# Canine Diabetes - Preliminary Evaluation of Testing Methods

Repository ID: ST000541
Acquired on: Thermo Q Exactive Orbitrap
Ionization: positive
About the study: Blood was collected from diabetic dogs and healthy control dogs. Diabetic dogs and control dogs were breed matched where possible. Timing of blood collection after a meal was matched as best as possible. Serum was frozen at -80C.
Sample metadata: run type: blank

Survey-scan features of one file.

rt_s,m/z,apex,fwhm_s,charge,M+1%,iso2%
356,90.5497,7.5e4,3,-,-,-
356,142.9617,6.7e4,12,-,-,-
356,199.9961,1.1e5,84,-,-,-
356,99.0138,1.0e5,8,-,-,-
356,211.0020,9.4e4,42,-,-,-
357,102.0130,7.1e4,44,-,-,-
358,202.1797,6.5e4,3,-,-,-
358,129.0543,7.0e4,3,-,-,-
358,134.0446,1.1e5,42,-,-,-
359,224.1274,7.2e4,13,-,-,-
361,90.5482,9.4e4,14,-,-,-
362,132.0033,2.6e5,165,-,-,-
363,90.0551,3.7e5,46,-,-,-
363,90.5498,7.3e4,2,-,-,-
364,119.0009,1.5e5,77,-,-,-
365,157.0832,5.0e5,3,1,8,-
369,123.0486,1.1e5,1,-,-,-
369,83.5358,1.1e5,100,-,-,-
370,90.5034,9.5e4,9,-,-,-
372,173.1280,9.4e4,2,-,-,-
372,195.1100,1.2e5,3,-,-,-
372,156.1016,1.1e5,4,-,-,-
373,129.0656,9.8e4,66,-,-,-
373,172.9560,1.9e5,154,-,-,-
374,116.0018,7.8e4,89,-,-,-
375,118.1224,6.9e4,6,-,-,-
375,198.2085,8.3e4,19,-,-,-
375,173.0781,9.4e4,23,-,-,-
376,131.0813,2.0e5,50,-,-,-
376,202.1797,9.3e4,9,-,-,-
378,89.5067,4.9e5,17,-,-,-
379,90.5066,7.0e4,4,-,-,-
381,108.0807,9.4e4,18,-,-,-
382,77.9985,1.6e5,22,1,13,-
383,70.5141,6.9e4,20,-,-,-
383,90.5481,1.0e5,24,-,-,-
385,164.9943,6.8e4,94,-,-,-
386,90.5496,9.4e4,18,-,-,-
387,77.9985,1.6e5,9,-,-,-
387,123.0802,3.2e5,9,-,-,-
387,185.6263,2.0e5,6,-,-,-
388,82.0221,2.7e5,26,-,-,-
389,102.0053,6.9e4,8,-,-,-
390,102.0621,7.9e4,15,-,-,-
391,140.1067,1.9e5,9,-,-,-
392,88.0756,2.2e5,5,-,-,-
392,83.0372,9.1e4,17,-,-,-
392,190.9925,1.3e5,108,-,-,-
393,77.9985,1.6e5,1,-,-,-
395,99.0138,3.0e5,46,-,-,-
396,85.0759,7.2e4,41,-,-,-
397,90.5067,9.2e4,17,-,-,-
398,90.5037,1.0e5,18,-,-,-
398,77.9985,1.7e5,5,-,-,-
398,166.1223,8.7e4,16,-,-,-
398,70.5141,7.8e4,20,-,-,-
399,217.1040,5.0e5,2,1,9,-
399,195.1216,4.5e5,3,1,8,-
399,240.1797,1.3e5,2,-,-,-
399,212.1485,6.8e4,2,-,-,-
399,83.5169,1.1e5,26,-,-,-
399,102.0069,9.6e4,15,-,-,-
400,77.9985,1.8e5,2,-,-,-
400,90.5494,9.4e4,3,-,-,-
401,102.0076,9.7e4,4,-,-,-
401,114.0261,6.6e4,81,-,-,-
401,90.5058,9.9e4,4,-,-,-
402,77.9985,1.6e5,5,-,-,-
402,73.5316,8.4e4,31,-,-,-
402,143.0393,4.5e5,123,-,-,-
403,234.1229,1.4e5,5,-,-,-
404,90.5067,9.9e4,4,-,-,-
404,90.5486,1.0e5,6,-,-,-
405,102.0639,7.5e4,1,-,-,-
406,88.0756,2.4e5,15,-,-,-
406,247.1657,1.5e5,11,-,-,-
406,77.9985,1.5e5,2,-,-,-
406,83.5168,1.5e5,10,-,-,-
406,73.5316,9.0e4,6,-,-,-
407,90.5028,1.0e5,4,-,-,-
408,91.5236,1.7e5,88,-,-,-
408,90.5066,1.1e5,1,-,-,-
409,77.9985,1.6e5,2,-,-,-
409,180.1589,1.0e5,2,-,-,-
409,152.1277,9.0e4,2,-,-,-
409,90.5066,9.7e4,2,-,-,-
410,199.0289,8.1e4,105,-,-,-
410,82.0221,3.4e5,20,-,-,-
410,102.0078,1.2e5,2,-,-,-
410,165.1121,2.1e5,2,-,-,-
410,187.0936,1.4e5,2,-,-,-
410,210.1693,7.1e4,2,-,-,-
411,77.9985,1.7e5,4,-,-,-
411,73.5316,8.0e4,2,-,-,-
411,182.1383,6.8e4,2,-,-,-
411,90.5066,1.0e5,3,-,-,-
412,122.0962,2.9e5,5,1,9,-
412,88.0756,2.3e5,7,-,-,-
412,104.0081,6.9e4,151,-,-,-
412,82.0191,6.6e4,7,-,-,-
413,156.9657,8.7e4,140,-,-,-
413,82.0221,3.7e5,4,-,-,-
413,210.1118,2.1e5,11,1,13,-
413,88.5090,6.7e4,5,-,-,-
414,90.5063,1.2e5,2,-,-,-
414,137.0957,8.2e4,12,-,-,-
414,77.9985,1.8e5,4,-,-,-
414,90.5067,1.1e5,2,-,-,-
414,73.5316,9.0e4,2,-,-,-
416,130.0650,1.4e5,5,-,-,-
416,183.0991,9.4e4,4,-,-,-
417,88.0756,2.3e5,3,-,-,-
417,83.5168,1.5e5,2,-,-,-
417,73.5316,8.7e4,5,-,-,-
417,156.0418,1.3e5,489,-,-,-
418,77.9985,1.7e5,2,-,-,-
418,90.5065,1.1e5,2,-,-,-
418,82.0221,3.9e5,7,-,-,-
418,88.0756,2.2e5,2,-,-,-
418,83.5168,1.6e5,3,-,-,-
418,90.5497,1.0e5,9,-,-,-
418,88.5090,7.0e4,9,-,-,-
419,90.5067,1.2e5,2,-,-,-
421,178.1222,4.6e5,10,-,-,-
421,70.5141,8.2e4,14,-,-,-
421,90.0085,7.0e4,24,-,-,-
421,82.0191,8.4e4,7,-,-,-
421,73.5316,9.6e4,2,-,-,-
421,83.5168,1.6e5,2,-,-,-
421,90.5066,1.4e5,4,-,-,-
422,102.0058,1.5e5,21,-,-,-
422,111.0433,9.3e4,3,-,-,-
423,77.9985,1.7e5,3,-,-,-
423,134.0360,1.6e5,3,-,-,-
423,218.9837,1.1e5,174,-,-,-
423,129.0542,1.1e5,3,-,-,-
423,208.1326,1.5e5,5,1,16,-
424,77.9985,1.7e5,6,-,-,-
424,83.5168,1.5e5,2,-,-,-
424,136.0728,6.6e4,2,-,-,-
424,239.1482,2.9e5,3,1,11,-
424,261.1301,2.5e5,4,1,12,-
424,256.1746,1.9e5,3,-,-,-
424,284.2059,9.1e4,3,-,-,-
424,70.5140,7.0e4,2,-,-,-
426,82.0221,4.2e5,5,-,-,-
426,83.5168,1.6e5,2,-,-,-
427,88.0756,2.4e5,4,-,-,-
427,83.5168,1.6e5,1,-,-,-
427,73.5316,8.8e4,1,-,-,-
427,90.5482,1.1e5,29,-,-,-
427,88.5090,7.9e4,11,-,-,-
427,70.5141,6.5e4,8,-,-,-
428,90.5068,1.5e5,13,-,-,-
428,102.0631,1.1e5,2,-,-,-
429,73.5316,8.3e4,2,-,-,-
429,211.0937,7.2e4,21,-,-,-
430,129.0541,7.7e4,13,-,-,-
430,83.5169,1.7e5,5,-,-,-
431,88.0756,2.3e5,6,-,-,-
431,82.0191,9.2e4,2,-,-,-
431,82.0221,4.0e5,2,-,-,-
432,102.0623,1.4e5,4,-,-,-
432,74.0600,2.1e5,14,-,-,-
432,77.9985,1.6e5,3,-,-,-
433,83.0373,7.9e4,15,-,-,-
434,181.0832,8.0e4,17,-,-,-
434,82.0221,4.1e5,3,-,-,-
435,77.9985,1.8e5,4,-,-,-
435,102.0068,1.7e5,16,-,-,-
435,88.0757,2.4e5,1,-,-,-
436,177.1130,8.8e4,5,-,-,-
436,83.5169,1.7e5,2,-,-,-
436,129.0533,7.3e4,9,-,-,-
437,353.2184,6.5e4,4,-,-,-
437,105.0209,7.7e4,73,-,-,-
437,90.5492,1.1e5,6,-,-,-
437,82.0221,4.8e5,2,-,-,-
438,77.9985,1.7e5,3,-,-,-
438,90.5068,1.5e5,5,-,-,-
439,102.0068,1.7e5,10,-,-,-
439,73.5316,1.2e5,11,-,-,-
439,91.5045,7.5e4,35,-,-,-
439,283.1744,1.9e5,2,-,-,-
439,300.2008,4.5e5,2,1,15,-
439,82.0221,4.3e5,2,-,-,-
439,305.1562,2.3e5,2,1,16,-
440,88.0232,2.1e5,2,-,-,-
441,83.5169,1.9e5,2,-,-,-
441,73.5316,1.3e5,5,-,-,-
442,74.0601,2.3e5,13,-,-,-
442,90.5067,1.6e5,4,-,-,-
442,82.0221,4.8e5,5,-,-,-
442,225.1092,1.7e5,20,1,12,-
443,302.1951,8.9e4,2,-,-,-
443,83.5168,1.9e5,2,-,-,-
443,77.9985,1.6e5,3,-,-,-
443,88.0757,2.4e5,3,-,-,-
444,95.0438,1.7e5,42,-,-,-
445,91.5237,1.8e5,11,-,-,-
445,88.5090,8.0e4,9,-,-,-
445,88.0232,2.4e5,7,-,-,-
445,77.9985,1.6e5,6,-,-,-
446,73.5316,1.1e5,2,-,-,-
446,82.0191,1.1e5,2,-,-,-
446,102.0602,2.0e5,5,-,-,-
446,90.5479,1.2e5,5,-,-,-
447,90.5068,1.7e5,6,-,-,-
447,95.0438,1.7e5,4,-,-,-
447,314.1799,9.0e4,2,-,-,-
447,144.0806,8.4e4,3,-,-,-
447,82.0220,4.6e5,1,-,-,-
448,99.0138,3.1e5,56,-,-,-
448,83.5169,1.9e5,3,-,-,-
448,91.5236,1.5e5,1,-,-,-
448,136.1119,2.9e5,3,1,10,-
448,88.0757,2.4e5,7,-,-,-
448,73.5316,1.0e5,1,-,-,-
448,97.5337,9.4e4,50,-,-,-
448,88.5089,7.5e4,2,-,-,-
449,73.5316,1.1e5,4,-,-,-
449,102.0064,1.9e5,4,-,-,-
449,83.5169,2.0e5,2,-,-,-
450,102.1413,6.8e4,4,-,-,-
451,82.0221,5.0e5,4,-,-,-
451,91.5237,1.9e5,26,-,-,-
451,83.5168,1.9e5,2,-,-,-
451,88.5090,8.2e4,5,-,-,-
452,349.1821,1.8e5,2,1,16,-
452,327.2004,1.2e5,2,1,19,-
452,90.5498,8.4e4,1,-,-,-
453,73.5316,1.1e5,2,-,-,-
453,146.0382,6.8e4,161,-,-,-
453,100.0288,3.2e5,211,-,-,-
453,88.0232,1.9e5,1,-,-,-
453,90.5064,1.2e5,1,-,-,-
453,88.0756,2.4e5,8,-,-,-
453,95.0437,1.7e5,2,-,-,-
453,131.1065,2.6e5,9,-,-,-
454,172.1020,2.1e5,9,-,-,-
454,123.5542,8.1e4,8,-,-,-
454,117.0908,2.1e5,9,-,-,-
454,166.1434,2.1e5,10,-,-,-
454,77.9985,1.8e5,11,-,-,-
454,94.5209,8.1e4,23,-,-,-
455,194.1746,2.6e5,10,-,-,-
455,73.0648,2.2e5,9,-,-,-
455,88.0232,1.8e5,2,-,-,-
455,90.0086,7.8e4,24,-,-,-
455,135.0620,1.8e5,8,-,-,-
455,73.5316,1.1e5,2,-,-,-
456,83.5169,2.0e5,4,-,-,-
456,147.0305,1.8e5,263,-,-,-
457,95.0437,1.7e5,3,-,-,-
457,90.5067,1.5e5,3,-,-,-
457,90.5481,1.1e5,30,-,-,-
457,82.0191,8.8e4,3,-,-,-
457,213.1095,7.8e4,5,-,-,-
457,83.5169,2.3e5,2,-,-,-
458,73.5316,1.4e5,2,-,-,-
458,88.5089,9.3e4,4,-,-,-
458,88.0232,1.7e5,21,-,-,-
459,358.2059,1.0e5,2,-,-,-
459,74.0600,2.7e5,15,-,-,-
459,215.1248,4.8e5,5,1,10,-
459,102.0062,2.2e5,7,-,-,-
459,193.1430,1.6e5,5,1,7,-
460,83.5168,2.1e5,2,-,-,-
460,90.5498,9.2e4,3,-,-,-
460,82.5184,7.7e4,6,-,-,-
460,90.5066,1.7e5,1,-,-,-
460,195.0987,9.9e4,11,-,-,-
461,83.5168,1.9e5,2,-,-,-
461,73.5316,1.4e5,1,-,-,-
461,90.5063,1.7e5,1,-,-,-
462,77.9985,2.0e5,2,-,-,-
462,371.2265,7.8e4,2,-,-,-
462,388.2529,4.5e5,2,1,19,-
462,393.2084,1.1e5,2,1,25,-
462,132.5310,6.9e4,3,-,-,-
462,83.5169,2.0e5,2,-,-,-
462,88.5090,8.3e4,4,-,-,-
463,95.0438,2.0e5,6,-,-,-
463,77.9985,1.8e5,8,-,-,-
463,144.0806,6.7e4,4,-,-,-
464,88.0757,2.4e5,2,-,-,-
464,73.5316,1.5e5,3,-,-,-
464,111.1166,3.0e5,2,1,10,-
464,88.5089,8.1e4,2,-,-,-
464,82.5184,6.8e4,9,-,-,-
464,130.5088,1.8e5,182,-,-,-
465,83.5168,2.2e5,2,-,-,-
465,73.5316,1.1e5,1,-,-,-
465,243.1822,8.2e4,5,-,-,-
465,88.0756,2.3e5,2,-,-,-
465,90.5067,1.7e5,2,-,-,-
465,70.5141,7.7e4,36,-,-,-
466,91.0241,2.9e5,231,-,-,-
466,73.5316,1.0e5,2,-,-,-
466,204.1379,8.4e4,2,-,-,-
466,83.5168,2.0e5,2,-,-,-
467,115.0752,4.2e5,4,-,-,-
467,88.0756,2.3e5,2,-,-,-
467,227.9821,9.8e4,162,-,-,-
467,73.5316,1.2e5,1,-,-,-
468,91.5045,7.5e4,7,-,-,-
468,90.5066,1.6e5,2,-,-,-
469,83.5168,2.0e5,1,-,-,-
469,102.1414,6.8e4,1,-,-,-
469,90.5066,1.5e5,3,-,-,-
469,402.2323,8.7e4,2,-,-,-
469,88.0756,2.5e5,2,-,-,-
470,83.5168,2.1e5,2,-,-,-
470,73.5316,1.2e5,2,-,-,-
470,91.5044,7.6e4,2,-,-,-
471,88.0756,2.3e5,2,-,-,-
471,208.1325,7.8e4,3,-,-,-
471,432.2795,3.4e5,2,1,25,-
471,437.2347,7.2e4,2,-,-,-
471,109.0415,1.9e5,29,-,-,-
472,102.0621,2.1e5,4,-,-,-
472,82.0191,1.1e5,3,-,-,-
472,90.5067,1.6e5,3,-,-,-
472,79.0178,4.8e5,7,-,-,-
472,88.0756,2.3e5,2,-,-,-
473,77.9985,1.7e5,1,-,-,-
473,88.5090,1.1e5,9,-,-,-
473,83.5168,2.2e5,2,-,-,-
473,91.5044,8.0e4,3,-,-,-
473,97.5144,3.4e5,269,-,-,-
473,88.0756,2.5e5,2,-,-,-
474,195.0875,7.6e4,137,-,-,-
474,82.5184,6.5e4,2,-,-,-
474,90.5497,1.0e5,6,-,-,-
475,74.0600,3.4e5,14,-,-,-
475,91.5044,6.7e4,1,-,-,-
476,88.0756,2.3e5,2,-,-,-
476,77.9985,1.6e5,3,-,-,-
476,102.0065,2.7e5,51,-,-,-
476,90.5067,1.8e5,3,-,-,-
476,88.5090,9.4e4,3,-,-,-
476,73.5316,1.3e5,3,-,-,-
476,114.0733,1.1e5,91,-,-,-
477,95.0438,2.1e5,6,-,-,-
477,77.9985,1.7e5,2,-,-,-
477,90.5066,1.7e5,1,-,-,-
478,95.0437,2.1e5,1,-,-,-
478,446.2588,8.3e4,2,-,-,-
478,337.0885,1.0e5,3,1,12,-
479,79.0178,4.3e5,2,-,-,-
479,476.3056,2.2e5,2,1,20,-
479,73.5316,1.3e5,2,-,-,-
479,83.5168,2.2e5,6,-,-,-
479,82.0191,1.1e5,7,-,-,-
479,91.5045,7.9e4,5,-,-,-
480,77.9985,1.5e5,3,-,-,-
480,88.5089,9.7e4,6,-,-,-
480,95.0438,2.1e5,2,-,-,-
480,88.0757,2.3e5,5,-,-,-
480,136.1118,1.7e5,2,-,-,-
480,73.5316,1.3e5,1,-,-,-
481,83.5169,2.1e5,3,-,-,-
481,91.5237,1.7e5,25,-,-,-
481,90.0086,9.7e4,20,-,-,-
481,155.1175,1.9e5,2,1,7,-
481,82.5184,7.9e4,5,-,-,-
482,73.5316,1.2e5,3,-,-,-
482,90.5066,1.9e5,1,-,-,-
483,77.9985,1.8e5,5,-,-,-
483,79.0178,4.2e5,5,-,-,-
483,98.9841,2.4e5,147,-,-,-
483,91.5045,7.1e4,4,-,-,-
484,90.5068,1.9e5,3,-,-,-
484,149.0230,2.5e5,13,1,10,-
484,83.5169,2.1e5,2,-,-,-
484,88.0232,1.4e5,13,-,-,-
484,167.0329,1.2e5,7,-,-,-
484,82.0191,1.1e5,3,-,-,-
484,144.0202,9.8e4,10,-,-,-
485,79.0178,4.0e5,1,-,-,-
485,102.1412,8.4e4,3,-,-,-
486,83.5168,2.0e5,2,-,-,-
486,520.3322,1.6e5,2,1,28,-
486,127.1115,1.5e5,7,-,-,-
486,101.9268,7.8e4,3,-,-,-
486,123.1165,7.4e4,3,-,-,-
486,88.0756,2.4e5,3,-,-,-
486,101.9246,7.1e4,4,-,-,-
487,99.0138,3.0e5,49,-,-,-
487,77.9985,1.5e5,1,-,-,-
487,74.0600,3.6e5,15,1,6,-
488,83.5168,2.5e5,2,-,-,-
488,73.5316,1.3e5,2,-,-,-
488,330.2025,9.8e4,2,-,-,-
488,88.5089,1.1e5,4,-,-,-
489,88.0756,2.4e5,3,-,-,-
489,95.0443,2.2e5,1,-,-,-
489,91.5045,1.0e5,3,-,-,-
489,79.0178,4.0e5,5,-,-,-
489,73.5316,1.4e5,2,-,-,-
